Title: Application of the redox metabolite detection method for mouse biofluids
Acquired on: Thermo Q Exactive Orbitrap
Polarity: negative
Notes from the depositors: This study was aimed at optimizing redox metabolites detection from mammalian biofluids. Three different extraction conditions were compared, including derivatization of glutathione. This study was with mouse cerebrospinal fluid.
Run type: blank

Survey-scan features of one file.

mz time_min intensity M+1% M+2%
280.240 8.16 3.0e4 - -
132.032 8.18 1.1e5 - -
96.979 8.18 9.1e4 - -
221.120 8.18 3.4e4 - -
313.934 8.18 2.8e4 - -
154.950 8.21 1.5e5 - -
113.026 8.21 3.3e4 - -
227.205 8.23 3.9e5 - -
239.142 8.23 1.7e5 - -
112.987 8.23 1.6e5 - -
90.973 8.23 1.3e5 - -
129.058 8.23 1.2e5 - -
80.966 8.23 1.1e5 - -
195.908 8.23 5.2e4 - -
184.970 8.23 4.4e4 - -
134.049 8.23 4.2e4 - -
306.988 8.23 3.2e4 - -
221.184 8.23 3.0e4 - -
233.157 8.25 1.8e5 - -
162.962 8.26 9.8e4 - -
125.902 8.26 5.4e4 - -
299.047 8.26 2.9e4 - -
166.067 8.29 4.5e4 - -
100.987 8.31 2.2e5 - -
89.026 8.31 2.1e5 - -
140.980 8.31 1.1e5 - -
167.060 8.34 5.4e4 - -
395.975 8.34 5.1e4 - -
93.020 8.34 3.3e4 - -
133.946 8.36 3.2e5 - -
115.042 8.36 1.3e5 - -
281.245 8.36 3.9e4 - -
129.094 8.39 1.9e5 - -
95.982 8.39 1.1e5 - -
169.089 8.39 6.2e4 - -
105.057 8.39 2.9e4 - -
94.984 8.41 1.7e5 - -
122.969 8.41 1.3e5 - -
158.129 8.41 1.1e5 - -
219.188 8.41 9.3e4 - -
